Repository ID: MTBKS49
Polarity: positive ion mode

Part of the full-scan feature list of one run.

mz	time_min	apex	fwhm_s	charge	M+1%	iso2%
769.491	15.15	1.2e2	4	-	-	-
402.195	15.15	1.2e2	6	2	49	-
691.441	15.15	1.1e2	18	1	60	-
804.472	15.15	1.1e2	5	-	-	-
709.460	15.15	1.0e2	6	1	49	-
770.485	15.15	9.9e1	4	-	-	-
970.602	15.15	9.7e1	5	1	66	-
313.269	15.15	9.5e1	9	-	-	-
754.468	15.15	9.0e1	3	-	-	-
539.366	15.15	8.5e1	7	-	-	-
821.453	15.15	7.3e1	11	-	-	-
865.428	15.15	6.6e1	5	-	-	-
565.412	15.15	6.4e1	5	-	-	-
710.453	15.15	6.3e1	4	-	-	-
871.397	15.15	5.5e1	5	-	-	-
720.408	15.15	4.9e1	5	-	-	-
867.445	15.15	4.8e1	4	-	-	-
397.165	15.15	4.7e1	8	-	-	-
949.509	15.15	4.6e1	7	-	-	-
730.464	15.15	3.9e1	5	-	-	-
903.451	15.15	3.4e1	6	-	-	-
793.447	15.15	1.1e2	3	-	-	-
813.458	15.15	1.1e2	4	-	-	-
713.360	15.15	7.5e1	4	-	-	-
701.419	15.15	7.0e1	4	-	-	-
625.447	15.15	6.5e1	7	-	-	-
679.358	15.15	5.9e1	5	-	-	-
858.416	15.15	5.3e1	6	-	-	-
909.482	15.15	4.0e1	3	-	-	-
857.425	15.15	3.3e1	5	-	-	-
852.561	15.16	8.8e1	8	-	-	-
557.377	15.16	8.6e1	5	-	-	-
820.439	15.16	7.5e1	3	-	-	-
869.403	15.16	7.2e1	9	-	-	-
143.958	15.16	6.9e1	5	-	-	-
712.447	15.16	4.8e1	5	-	-	-
737.489	15.16	4.1e1	10	-	-	-
675.416	15.16	3.6e1	3	-	-	-
633.410	15.17	8.6e1	14	-	-	-
607.290	15.17	6.8e1	6	-	-	-
868.557	15.17	6.8e1	10	-	-	-
649.400	15.17	6.7e1	16	-	-	-
477.316	15.17	5.8e1	8	-	-	-
812.416	15.17	5.7e1	2	-	-	-
854.545	15.17	5.4e1	8	-	-	-
647.390	15.17	4.3e1	5	1	62	-
270.277	15.17	3.7e1	6	-	-	-
657.283	15.18	1.1e2	5	-	-	-
838.546	15.18	6.8e1	8	1	75	-
843.457	15.18	4.5e1	6	-	-	-
629.460	15.18	4.4e1	3	-	-	-
399.167	15.18	3.9e1	6	-	-	-
689.416	15.18	3.6e1	5	-	-	-
139.987	15.18	3.4e1	25	-	-	-
515.363	15.19	1.2e2	4	-	-	-
989.524	15.19	1.2e2	11	1	55	-
814.490	15.19	9.4e1	4	-	-	-
862.468	15.19	8.9e1	4	-	-	-
658.289	15.19	8.6e1	5	-	-	-
138.979	15.19	7.8e1	35	-	-	-
703.277	15.19	6.6e1	9	1	60	-
144.982	15.19	5.3e1	10	-	-	-
753.491	15.19	4.3e1	3	-	-	-
835.469	15.19	4.2e1	5	-	-	-
878.522	15.19	4.1e1	5	-	-	-
844.484	15.19	3.5e1	4	-	-	-
567.407	15.19	3.5e1	4	-	-	-
815.495	15.20	1.1e2	5	-	-	-
182.957	15.20	6.6e1	4	-	-	-
631.399	15.20	4.5e1	7	-	-	-
899.454	15.20	3.6e1	6	-	-	-
901.434	15.20	3.3e1	4	-	-	-
869.589	15.20	3.2e1	3	-	-	-
115.964	15.20	1.3e2	31	-	-	-
969.588	15.20	1.2e2	9	-	-	-
752.475	15.20	9.1e1	6	-	-	-
117.960	15.20	5.5e1	18	-	-	-
1209.500	15.20	4.3e1	3	-	-	-
707.280	15.20	4.0e1	4	-	-	-
884.491	15.21	8.3e1	8	-	-	-
638.252	15.21	6.5e1	4	-	-	-
545.378	15.21	4.9e1	9	-	-	-
391.280	15.21	3.6e1	7	-	-	-
245.878	15.21	3.4e1	14	-	-	-
826.542	15.22	7.9e1	13	-	-	-
691.278	15.22	7.6e1	7	-	-	-
505.230	15.22	6.4e1	8	2	49	-
177.054	15.22	6.1e1	9	-	-	-
692.271	15.22	4.2e1	4	-	-	-
820.451	15.23	9.9e1	4	-	-	-
516.362	15.23	5.6e1	10	-	-	-
111.518	15.23	4.3e1	10	-	-	-
537.406	15.23	3.7e1	5	-	-	-
1210.504	15.23	3.6e1	6	-	-	-
145.955	15.23	3.6e1	23	-	-	-
489.334	15.23	3.3e1	9	-	-	-
729.373	15.24	8.4e1	3	-	-	-
772.482	15.24	6.3e1	3	-	-	-
605.241	15.24	6.1e1	5	-	-	-
849.528	15.24	5.8e1	3	-	-	-
